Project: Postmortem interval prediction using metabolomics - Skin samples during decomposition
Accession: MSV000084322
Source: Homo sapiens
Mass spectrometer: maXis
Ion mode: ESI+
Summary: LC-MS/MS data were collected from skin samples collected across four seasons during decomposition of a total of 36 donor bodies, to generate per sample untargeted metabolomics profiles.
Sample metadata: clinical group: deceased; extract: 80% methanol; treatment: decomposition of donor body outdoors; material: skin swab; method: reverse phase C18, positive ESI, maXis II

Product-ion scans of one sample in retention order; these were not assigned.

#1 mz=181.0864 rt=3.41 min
|mass/charge|height|
|---:|---:|
|181.0901|508|
|165.0929|36|
|163.0759|67|
|147.1105|50|
|124.0347|35|
|123.0464|452|
|109.0997|48|
|105.0782|47|
|105.0334|999|
|105.0036|43|
|86.9542|44|

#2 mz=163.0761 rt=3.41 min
|mass/charge|height|
|---:|---:|
|163.0788|999|
|143.1059|30|
|107.0786|128|
|106.0254|111|
|105.0334|334|
|97.9864|78|
|95.0797|106|
|95.0390|66|

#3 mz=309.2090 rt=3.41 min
|mass/charge|height|
|---:|---:|
|307.2028|89|
|293.2212|999|
|292.1778|149|
|291.1976|615|
|291.1593|127|
|290.2116|77|
|289.1918|69|
|275.2060|217|
|275.1655|137|
|273.1755|137|
|272.2000|93|
|266.1784|75|
|255.1714|110|
|248.1602|99|
|233.2033|65|
|223.1404|107|
|211.1452|87|
|203.1033|79|
|199.1350|70|
|197.1240|82|
|189.1152|107|
|183.1193|65|
|177.1409|107|
|173.0894|103|
|165.0906|87|
|149.0950|77|
|149.0592|66|
|146.1011|63|
|133.1015|103|
|125.0966|64|
|123.0829|87|
|109.0988|84|
|107.0829|63|
|107.0536|176|
|97.0667|117|
|96.0422|77|

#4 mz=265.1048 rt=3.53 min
|mass/charge|height|
|---:|---:|
|265.1035|999|
|263.2323|20|
|262.1345|20|
|249.1484|38|
|248.1286|28|
|247.1348|56|
|246.1877|46|
|246.1112|25|
|238.1057|26|
|230.1915|33|
|229.1369|27|
|226.0482|30|
|207.1001|23|
|203.1112|21|
|201.1254|22|
|193.0775|23|
|189.9967|34|
|187.1173|32|
|179.0753|37|
|178.1377|25|
|177.0431|22|
|176.0704|27|
|173.1184|35|
|173.0612|38|
|160.1208|25|
|151.0525|27|
|149.1025|27|
|149.0810|35|
|137.1059|22|
|137.0951|21|
|120.0648|26|
|107.0822|35|
|106.0371|28|
|96.0608|29|
|96.0502|20|
|95.0515|31|

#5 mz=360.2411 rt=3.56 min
|mass/charge|height|
|---:|---:|
|358.2586|999|
|344.2296|118|
|342.2377|328|
|341.2216|133|
|311.2166|154|
|293.2102|325|
|291.1368|116|
|266.1929|115|
|246.1708|417|
|244.1576|206|
|244.1419|200|
|228.1658|126|
|228.1268|143|
|226.1495|225|
|216.1580|270|
|208.1331|122|
|202.1422|290|
|200.1718|142|
|198.1383|137|
|184.1302|257|
|182.1197|139|
|174.1481|591|
|174.1144|181|
|173.1213|122|
|172.1353|212|
|170.1171|209|
|168.0935|128|
|166.1232|113|
|163.0772|616|
|158.1190|261|
|139.1122|115|
|125.0973|185|
|118.0470|113|
|107.0823|161|
|105.0336|116|
|99.0828|122|

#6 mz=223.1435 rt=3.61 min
|mass/charge|height|
|---:|---:|
|207.1241|999|
|206.1007|381|
|205.1290|880|
|205.0035|175|
|192.1316|300|
|180.1344|206|
|178.1351|212|
|177.1336|362|
|167.1195|587|
|163.1525|318|
|160.0726|312|
|152.1866|362|
|123.0766|281|
|120.0837|287|

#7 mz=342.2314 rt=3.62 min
|mass/charge|height|
|---:|---:|
|342.2286|626|
|326.2270|160|
|326.2006|104|
|325.1724|60|
|324.2137|153|
|311.2242|71|
|309.1946|46|
|308.2255|55|
|294.2279|53|
|294.2081|49|
|293.2134|275|
|291.1947|63|
|290.2079|45|
|284.2186|50|
|283.1921|72|
|280.2305|85|
|267.1884|54|
|230.1338|161|
|212.1288|85|
|211.1378|66|
|208.1260|45|
|202.1354|45|
|199.1587|52|
|189.1088|116|
|188.1298|91|
|173.1208|71|
|172.1326|434|
|170.1172|77|
|164.0709|87|
|163.0763|999|
|157.0888|45|
|156.1371|54|
|154.1218|106|
|125.0980|76|
|123.0450|51|
|105.0342|158|

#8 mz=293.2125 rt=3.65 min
|mass/charge|height|
|---:|---:|
|293.2164|999|
|291.1958|263|
|291.1173|58|
|283.0873|68|
|276.1973|165|
|276.1615|99|
|275.1982|391|
|268.1463|69|
|265.1871|58|
|257.1768|65|
|247.1966|56|
|247.0848|70|
|246.1944|56|
|234.1826|268|
|233.1014|63|
|229.1876|58|
|226.2061|62|
|223.1242|85|
|219.1358|63|
|208.1362|57|
|201.1705|80|
|177.1422|62|
|175.1140|66|
|172.1199|59|
|160.0805|59|
|151.0749|79|
|149.0949|75|
|147.1087|65|
|137.0901|57|
|132.0792|65|
|131.0849|91|
|119.0682|87|
|113.0639|55|
|112.0933|64|
|111.0852|115|
|105.0715|146|

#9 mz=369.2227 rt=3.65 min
|mass/charge|height|
|---:|---:|
|369.2260|999|
|367.3058|48|
|367.2603|293|
|367.2176|438|
|367.1465|211|
|367.0664|46|
|354.2164|51|
|352.1829|46|
|351.2205|88|
|350.2497|44|
|349.2503|80|
|333.2116|60|
|333.1561|55|
|311.1741|45|
|291.0847|48|
|280.1826|51|
|277.2220|60|
|263.1543|46|
|250.1233|51|
|247.1220|47|
|233.1139|44|
|226.1069|48|
|226.0809|43|
|219.9852|49|
|212.1172|43|
|182.1501|43|
|179.1008|59|
|175.1310|45|
|172.1333|63|
|170.1129|46|
|165.0955|43|
|163.0742|55|
|142.1249|45|
|125.0952|55|
|117.0978|44|
|91.0594|44|

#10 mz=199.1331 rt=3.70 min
|mass/charge|height|
|---:|---:|
|199.1358|899|
|183.1276|90|
|182.0939|43|
|181.1886|39|
|181.1623|47|
|181.1254|560|
|181.0684|42|
|180.9956|41|
|171.1211|39|
|163.1388|35|
|163.1114|69|
|153.1299|499|
|150.9925|41|
|140.0544|60|
|135.0975|43|
|123.0785|39|
|121.1046|55|
|119.0866|44|
|107.0806|42|
|97.0675|47|
|93.0743|60|
|86.0320|85|
|85.0286|999|

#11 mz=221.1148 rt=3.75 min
|mass/charge|height|
|---:|---:|
|217.0384|544|
|204.1503|999|
|193.0415|555|
|179.1379|666|
|178.0368|533|
|175.0289|566|
|172.9427|788|
|165.1095|544|
|163.1083|555|
|161.1306|733|
|151.1333|510|
|122.0590|555|
|116.1021|743|
|105.0346|544|
|104.0374|644|
|95.0867|610|

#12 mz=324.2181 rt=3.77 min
|mass/charge|height|
|---:|---:|
|324.2202|999|
|322.1582|27|
|308.2259|32|
|307.2390|32|
|307.2031|90|
|306.2038|123|
|305.2201|81|
|305.1772|47|
|289.1863|68|
|287.1644|39|
|277.2111|19|
|277.1171|27|
|271.1680|20|
|264.1039|23|
|262.2169|19|
|262.1841|32|
|253.1601|24|
|249.1542|43|
|248.2717|19|
|246.1752|19|
|222.1470|19|
|217.2029|19|
|217.1664|19|
|199.1180|19|
|195.1251|26|
|194.1189|40|
|181.0722|19|
|177.1277|24|
|175.1240|25|
|163.0669|25|
|161.1252|19|
|161.1014|23|
|147.0780|24|
|129.0592|21|
|121.0571|26|
|120.0803|24|

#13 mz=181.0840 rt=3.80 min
|mass/charge|height|
|---:|---:|
|164.1009|540|
|164.0769|369|
|163.1120|999|
|163.0771|315|
|153.0899|378|
|141.9591|513|
|136.0766|207|
|135.0750|639|
|123.0484|756|
|121.1074|630|
|109.0541|738|
|107.0483|432|

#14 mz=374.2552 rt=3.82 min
|mass/charge|height|
|---:|---:|
|374.2541|999|
|372.2712|230|
|372.1959|34|
|358.2269|43|
|357.1851|40|
|356.2419|130|
|356.2097|48|
|354.2903|49|
|328.2418|35|
|308.2190|35|
|296.2192|48|
|295.2196|48|
|258.1695|162|
|240.1618|83|
|238.1542|43|
|216.1593|108|
|214.1452|45|
|214.1260|48|
|201.1368|48|
|200.1667|69|
|198.1473|239|
|197.1030|45|
|196.1698|94|
|188.1647|41|
|186.1492|113|
|184.1342|39|
|182.1230|64|
|172.1272|56|
|163.1130|35|
|163.0960|37|
|144.1364|45|
|130.1259|45|
|126.1336|43|
|121.0984|42|
|114.0515|38|
|84.0470|39|

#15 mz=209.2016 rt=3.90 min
|mass/charge|height|
|---:|---:|
|209.2021|999|
|201.0603|20|
|193.1237|27|
|175.1363|9|
|175.1164|7|
|165.1492|20|
|165.1134|15|
|163.1590|24|
|156.1428|16|
|152.1255|15|
|149.0605|182|
|147.1225|17|
|141.0954|15|
|139.1255|22|
|137.1372|19|
|137.1011|13|
|129.0502|19|
|111.0816|21|
|106.0379|21|
|105.0670|12|
|105.0319|23|
|105.0155|16|
|99.0871|13|

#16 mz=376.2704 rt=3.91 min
|mass/charge|height|
|---:|---:|
|374.2917|670|
|374.2440|999|
|373.2045|296|
|369.1675|252|
|357.3241|263|
|357.2150|333|
|356.2788|488|
|356.2396|381|
|356.2037|340|
|328.2206|266|
|323.1910|303|
|301.1089|270|
|290.1779|266|
|287.1186|296|
|228.1442|266|
|217.1436|455|
|216.1452|289|
|214.1232|333|
|211.1253|337|
|204.1756|311|
|201.1546|259|
|198.1218|344|
|195.0924|370|
|188.0512|318|
|186.1537|292|
|184.1390|255|
|172.1419|270|
|156.1438|337|
|146.0797|266|
|130.0783|274|
|121.1071|344|
|120.0735|252|
|115.0747|263|
|107.0766|277|
|95.0792|270|
|95.0504|255|

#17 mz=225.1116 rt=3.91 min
|mass/charge|height|
|---:|---:|
|225.1137|999|
|218.1948|47|
|215.0268|164|
|210.9972|96|
|209.1566|90|
|208.1337|136|
|207.1803|127|
|207.1345|115|
|198.1538|171|
|185.0691|164|
|183.0521|217|
|179.1019|87|
|173.0939|127|
|165.0732|168|
|146.1001|127|
|137.0985|118|
|129.0971|236|
|128.9898|127|
|127.1081|217|
|125.0975|118|
|121.1024|53|
|107.0523|136|
|107.0338|168|
|99.0442|174|
|99.0024|115|
|91.0546|183|

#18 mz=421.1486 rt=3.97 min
|mass/charge|height|
|---:|---:|
|421.1479|999|
|419.3005|43|
|419.2641|32|
|419.2034|37|
|405.3080|22|
|405.2784|22|
|404.2277|28|
|403.2778|23|
|359.2620|22|
|335.1548|20|
|333.1717|20|
|333.0979|27|
|306.2126|20|
|301.1400|22|
|284.1391|20|
|276.2016|28|
|274.1681|22|
|262.1830|24|
|258.1316|38|
|257.1283|89|
|243.1339|24|
|240.1318|19|
|233.0790|19|
|232.1608|19|
|223.1068|18|
|213.1504|22|
|207.0961|34|
|201.0912|24|
|196.1297|59|
|189.1143|22|
|184.1234|19|
|177.1316|22|
|173.0623|19|
|142.1292|23|
|99.0769|19|
|95.0055|24|

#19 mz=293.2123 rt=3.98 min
|mass/charge|height|
|---:|---:|
|293.2150|999|
|291.1955|319|
|277.2214|200|
|276.2038|212|
|275.2002|414|
|275.1708|194|
|274.2138|143|
|273.1895|309|
|265.1545|72|
|257.1886|138|
|255.1836|134|
|250.1845|74|
|247.2228|98|
|246.2253|75|
|246.1932|74|
|235.1650|83|
|228.1896|73|
|205.1305|85|
|190.1108|148|
|189.1017|130|
|185.1093|99|
|185.0854|91|
|177.1383|83|
|171.1138|85|
|169.1013|92|
|164.1095|92|
|163.1145|254|
|161.0991|95|
|155.1056|73|
|135.1165|74|
|133.1052|75|
|123.1197|90|
|122.1062|90|
|109.0639|90|
|96.0952|73|
|95.0886|91|

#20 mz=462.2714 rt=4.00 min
|mass/charge|height|
|---:|---:|
|462.2718|999|
|460.3263|133|
|460.2951|93|
|460.2282|25|
|459.3097|27|
|447.3109|28|
|446.2535|25|
|446.0815|28|
|443.2690|28|
|442.2943|27|
|442.2383|30|
|375.1943|25|
|359.2188|25|
|339.1729|28|
|315.1569|31|
|314.2038|30|
|296.0612|30|
|282.2035|28|
|280.1886|25|
|274.2083|31|
|262.1204|45|
|261.1919|42|
|261.1080|146|
|261.0699|34|
|256.1219|38|
|242.2050|25|
|239.1128|40|
|227.1282|30|
|223.1270|26|
|174.1147|62|
|155.0978|31|
|139.1105|31|
|132.0985|27|
|130.0529|35|
|118.0531|251|
|100.0434|38|

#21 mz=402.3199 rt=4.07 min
|mass/charge|height|
|---:|---:|
|402.3206|999|
|400.3032|105|
|400.2429|57|
|400.2036|22|
|386.2803|31|
|385.2983|28|
|384.3200|94|
|384.2756|27|
|383.2112|31|
|382.2875|26|
|366.2310|21|
|311.2283|22|
|310.2448|37|
|295.2344|22|
|293.2077|122|
|289.2265|85|
|289.1718|31|
|288.2174|277|
|288.1549|27|
|271.1420|20|
|258.2072|71|
|253.1989|25|
|228.1280|24|
|217.2010|37|
|217.0758|20|
|216.1978|77|
|214.1332|25|
|189.1052|25|
|184.1198|21|
|174.0795|26|
|173.1137|34|
|172.1383|33|
|163.0784|28|
|155.1104|32|
|151.1144|32|
|116.1077|194|

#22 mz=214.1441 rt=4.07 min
|mass/charge|height|
|---:|---:|
|198.1405|295|
|197.1424|212|
|197.1145|210|
|197.0840|91|
|196.1874|196|
|196.1310|999|
|195.1385|239|
|189.1180|183|
|189.0909|161|
|187.0640|124|
|179.1518|116|
|168.1434|140|
|168.0954|164|
|161.1302|172|
|161.0894|142|
|153.1246|75|
|149.0609|94|
|145.1049|156|
|125.0883|137|
|124.1142|193|
|122.0617|134|
|119.0867|121|
|111.0435|167|
|108.0941|137|
|107.0828|167|
|95.0848|322|
|83.0737|83|

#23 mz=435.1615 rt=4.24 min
|mass/charge|height|
|---:|---:|
|435.1631|999|
|433.3447|30|
|433.3063|63|
|433.2643|39|
|433.2043|41|
|433.1315|17|
|433.0846|16|
|432.3040|35|
|432.2884|36|
|415.2376|22|
|415.2040|22|
|402.3300|14|
|399.2734|17|
|394.2256|15|
|378.1662|21|
|377.1554|59|
|317.1393|39|
|296.1990|14|
|294.2154|20|
|277.1935|21|
|255.1233|14|
|246.1413|14|
|245.1168|19|
|236.1296|20|
|235.1306|87|
|234.1796|16|
|229.1626|16|
|227.1319|19|
|200.0916|15|
|193.1038|15|
|175.1138|24|
|160.0769|22|
|153.0900|17|
|144.0415|17|
|125.1011|18|
|95.0656|17|

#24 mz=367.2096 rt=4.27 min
|mass/charge|height|
|---:|---:|
|367.2096|969|
|365.2520|101|
|365.2054|60|
|365.1386|999|
|351.2202|30|
|350.2130|44|
|349.1998|73|
|347.2681|82|
|307.1482|57|
|251.1256|102|
|234.1234|162|
|223.0972|36|
|222.1178|36|
|195.1006|327|
|195.0753|79|
|167.0662|38|
|151.0753|31|
|109.0276|39|
|105.0701|34|
|95.0858|31|

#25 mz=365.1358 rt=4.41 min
|mass/charge|height|
|---:|---:|
|365.1381|999|
|363.2690|35|
|363.2412|25|
|363.1786|85|
|350.2287|19|
|349.1992|26|
|348.2262|26|
|348.1933|33|
|347.1639|33|
|329.2146|19|
|329.1891|27|
|301.1299|21|
|297.1478|21|
|295.2296|65|
|295.1906|25|
|293.1335|82|
|279.0911|20|
|277.2125|63|
|249.1506|27|
|247.0996|20|
|247.0708|30|
|233.1557|20|
|221.1228|20|
|217.1291|19|
|207.1268|19|
|207.1071|28|
|205.1387|19|
|193.1227|25|
|189.1142|96|
|183.0875|30|
|180.0612|22|
|179.1069|19|
|173.1122|22|
|163.0794|23|
|149.0627|26|
|133.0522|22|

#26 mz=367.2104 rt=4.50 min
|mass/charge|height|
|---:|---:|
|367.2089|579|
|365.2456|149|
|365.1896|276|
|365.1346|999|
|365.0597|77|
|351.2599|31|
|350.2811|37|
|350.2412|38|
|349.2595|34|
|349.2045|94|
|348.2250|44|
|347.1891|42|
|333.2182|31|
|329.1739|35|
|319.1508|44|
|303.2051|40|
|293.1358|112|
|290.1489|51|
|281.1041|34|
|279.1261|121|
|267.0993|32|
|263.1160|55|
|261.1163|32|
|255.1033|50|
|242.2204|32|
|240.1871|32|
|222.1237|33|
|221.1168|123|
|207.1033|45|
|195.1008|63|
|191.1022|34|
|182.1207|43|
|163.0700|38|
|100.1158|40|

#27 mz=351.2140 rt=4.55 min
|mass/charge|height|
|---:|---:|
|351.2122|999|
|349.3403|22|
|349.2869|147|
|349.2466|53|
|349.1976|410|
|335.2198|56|
|335.1736|36|
|334.2072|34|
|333.3017|24|
|333.2262|27|
|331.1860|28|
|317.2175|111|
|316.1884|26|
|299.1824|24|
|297.1937|27|
|289.1053|22|
|288.2025|23|
|279.2128|23|
|277.2244|44|
|274.2032|22|
|261.2118|43|
|248.1086|24|
|235.1071|23|
|219.1396|32|
|217.1684|22|
|205.1223|21|
|201.1282|28|
|193.1090|26|
|179.0866|22|
|167.1207|25|
|159.1207|22|
|133.0935|21|
|107.0680|30|
|107.0492|22|
|105.0739|23|
|91.0545|22|

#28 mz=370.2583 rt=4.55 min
|mass/charge|height|
|---:|---:|
|370.2572|999|
|368.3168|66|
|368.2643|52|
|368.2076|144|
|368.1508|58|
|354.2268|40|
|353.2615|32|
|352.2468|126|
|352.1814|30|
|351.2187|30|
|350.2371|32|
|335.2455|27|
|334.2329|50|
|301.1963|44|
|295.1478|36|
|294.2474|24|
|293.2154|52|
|256.1440|34|
|250.1821|24|
|226.1654|33|
|222.0872|22|
|211.0973|23|
|209.1094|34|
|208.1404|52|
|205.1334|26|
|198.1938|22|
|198.1384|36|
|195.1276|22|
|184.1933|21|
|183.1362|24|
|172.1391|36|
|161.0604|22|
|149.0792|21|
|140.1115|22|
|125.1000|22|
|109.0155|24|

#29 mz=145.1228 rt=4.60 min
|mass/charge|height|
|---:|---:|
|145.1245|999|
|103.0812|205|
|89.0604|430|
|81.0302|182|
|75.0460|74|

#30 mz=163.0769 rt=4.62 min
|mass/charge|height|
|---:|---:|
|135.0428|315|
|106.0342|216|
|105.0318|999|

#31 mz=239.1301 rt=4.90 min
|mass/charge|height|
|---:|---:|
|239.1269|125|
|223.1585|52|
|223.1204|51|
|222.1531|57|
|221.1579|78|
|221.1178|57|
|205.1252|35|
|175.0630|70|
|163.0776|999|
|163.0222|71|
|162.8006|39|
|138.0922|50|
|126.0651|60|
|123.0461|82|
|119.0935|64|
|117.0848|62|
|111.1107|58|
|107.0424|57|
|105.0334|227|
|105.0120|114|
|99.0469|45|
|95.0512|44|
|93.0635|57|

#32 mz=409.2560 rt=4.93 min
|mass/charge|height|
|---:|---:|
|409.2561|999|
|407.3149|185|
|407.2414|124|
|407.2158|86|
|392.2791|54|
|391.2375|64|
|390.3280|54|
|390.3092|50|
|389.3093|72|
|374.2037|51|
|370.7418|45|
|364.2833|62|
|310.2385|49|
|295.1985|43|
|294.2063|85|
|293.1507|45|
|286.1565|52|
|274.1887|46|
|265.1143|48|
|257.1784|51|
|251.2110|54|
|233.2179|51|
|224.1557|47|
|218.1646|42|
|208.1291|55|
|203.1854|57|
|198.1304|44|
|195.0922|49|
|148.0543|70|
|142.1235|47|
|139.1210|74|
|133.1021|71|
|133.0748|44|
|130.1237|47|
|130.0559|56|
|94.0696|42|

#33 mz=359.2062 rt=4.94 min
|mass/charge|height|
|---:|---:|
|359.2086|999|
|357.2855|98|
|357.2066|119|
|343.2234|68|
|342.1991|193|
|342.1700|74|
|341.1927|521|
|341.0655|62|
|339.2154|113|
|324.1652|65|
|323.1677|113|
|321.2324|64|
|313.2100|100|
|279.2237|64|
|265.2534|141|
|226.1245|64|
|225.1139|159|
|215.1340|151|
|207.1050|75|
|198.1216|62|
|197.1185|126|
|190.0982|109|
|189.1117|559|
|171.0999|64|
|169.1099|67|
|164.0811|122|
|163.0759|567|
|153.0891|105|
|133.1140|119|
|133.0230|63|
|125.0960|234|
|121.1015|98|
|107.0851|70|
|99.0840|157|
|98.1042|61|
|97.1048|249|

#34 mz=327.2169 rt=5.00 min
|mass/charge|height|
|---:|---:|
|325.2457|425|
|325.1842|355|
|311.2271|555|
|311.2024|656|
|310.2362|425|
|309.2079|774|
|294.2132|397|
|293.2097|999|
|291.2003|882|
|275.1928|365|
|263.2107|454|
|249.1506|311|
|211.1336|343|
|207.1409|800|
|197.1190|339|
|193.1242|533|
|189.1168|609|
|185.0961|330|
|184.1367|368|
|177.1242|647|
|173.1206|523|
|173.1030|355|
|171.1222|298|
|163.1122|454|
|161.1322|327|
|147.0637|333|
|139.1137|698|
|137.0973|460|
|125.0965|381|
|111.0748|339|
|107.0872|409|
|99.0811|403|
|95.0846|523|
|91.0495|485|
|85.0673|339|
|81.0362|523|

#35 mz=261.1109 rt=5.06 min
|mass/charge|height|
|---:|---:|
|261.1106|999|
|259.2029|10|
|257.1469|13|
|246.2166|8|
|246.1818|12|
|245.7845|10|
|245.1710|123|
|242.1989|15|
|235.1865|15|
|234.1793|45|
|234.1514|18|
|227.1910|13|
|224.9522|27|
|213.1480|15|
|201.2118|17|
|190.1676|6|
|189.1146|29|
|187.1445|12|
|186.1225|12|
|177.1390|21|
|176.1572|13|
|171.1373|21|
|171.1092|19|
|167.0769|16|
|163.1591|21|
|162.8631|13|
|161.1309|17|
|148.1262|15|
|137.0979|12|
|135.0817|14|
|125.0760|17|
|117.0747|14|
|105.0724|41|
|97.1048|15|
|97.0924|8|

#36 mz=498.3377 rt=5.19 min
|mass/charge|height|
|---:|---:|
|498.3421|999|
|496.4066|250|
|496.3246|461|
|496.2807|318|
|496.1981|100|
|495.2975|162|
|481.3349|144|
|480.3164|111|
|479.3124|103|
|478.2994|182|
|327.2349|153|
|326.2224|148|
|324.2213|142|
|308.2211|311|
|307.1324|113|
|306.2104|106|
|296.2349|101|
|295.2268|104|
|293.2152|138|
|291.1953|105|
|277.2165|109|
|277.0681|105|
|275.2041|153|
|261.1113|214|
|236.1270|101|
|208.1193|101|
|198.1410|102|
|194.1025|118|
|193.1145|115|
|189.1422|104|
|186.1146|100|
|172.1298|243|
|170.1972|120|
|165.1340|104|
|155.1131|108|
|154.1268|105|

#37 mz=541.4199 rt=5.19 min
|mass/charge|height|
|---:|---:|
|541.4182|999|
|539.4072|99|
|539.3449|193|
|539.2814|97|
|538.4406|60|
|538.3278|74|
|524.3073|59|
|522.3388|75|
|521.3204|82|
|335.2199|57|
|333.2151|77|
|321.2155|63|
|295.2318|65|
|294.1344|91|
|293.2219|100|
|293.1520|71|
|280.2404|66|
|279.2296|99|
|278.2225|67|
|277.2173|111|
|265.2590|76|
|265.2338|61|
|246.1289|56|
|234.1247|65|
|228.1589|113|
|227.1258|79|
|211.1350|93|
|195.0984|134|
|181.1244|68|
|170.1933|70|
|149.0681|104|
|148.0667|121|
|130.1248|61|
|130.0519|75|
|95.0797|84|
|95.0533|58|

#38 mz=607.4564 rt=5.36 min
|mass/charge|height|
|---:|---:|
|605.4312|99|
|604.4078|78|
|489.3600|77|
|389.2715|52|
|367.2375|50|
|337.1063|177|
|336.2207|100|
|335.2529|58|
|335.2133|124|
|319.2703|63|
|300.2898|71|
|297.2392|192|
|296.2300|187|
|295.2275|999|
|293.2052|129|
|292.2036|63|
|291.1597|52|
|279.2318|149|
|278.2191|186|
|277.2183|813|
|214.1543|55|
|213.1487|186|
|195.1372|282|
|194.1182|47|
|193.1182|47|
|189.1155|217|
|179.1466|71|
|177.1263|74|
|173.1147|199|
|171.1030|72|
|163.1115|101|
|161.1359|58|
|151.1154|73|
|135.1171|49|
|125.0969|55|
|99.0823|65|

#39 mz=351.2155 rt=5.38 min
|mass/charge|height|
|---:|---:|
|349.2415|481|
|349.1927|285|
|334.2150|183|
|333.2323|187|
|332.2129|152|
|319.2250|179|
|316.2012|208|
|277.2395|139|
|277.2040|241|
|253.1557|177|
|251.2546|183|
|249.1061|144|
|243.1528|146|
|239.1271|497|
|235.2071|150|
|225.0549|139|
|221.1158|833|
|213.1467|229|
|209.1013|154|
|207.0998|999|
|205.1619|142|
|202.1380|137|
|175.1467|144|
|171.0891|154|
|168.1232|131|
|167.1017|319|
|165.1176|152|
|162.1312|127|
|151.1169|150|
|151.0718|144|
|149.0935|221|
|141.1169|135|
|133.0596|152|
|129.0644|173|
|106.0329|152|
|97.0276|127|

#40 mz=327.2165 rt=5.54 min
|mass/charge|height|
|---:|---:|
|325.2505|383|
|325.1995|593|
|311.2134|796|
|310.2105|766|
|309.2025|999|
|293.2077|856|
|292.1993|515|
|291.2031|901|
|281.2111|379|
|279.2339|402|
|275.2061|360|
|247.1669|387|
|223.1306|635|
|211.1297|853|
|209.1193|661|
|205.0914|432|
|194.1253|586|
|193.1196|379|
|189.1099|484|
|187.0802|304|
|181.1166|300|
|177.1252|390|
|175.1061|511|
|163.1188|387|
|159.1153|357|
|153.1216|406|
|151.1141|496|
|123.0785|364|
|111.0800|383|
|109.1041|297|
|107.0658|376|
|101.0987|421|
|100.0759|319|
|99.0825|680|
|95.0854|563|
|93.0587|413|
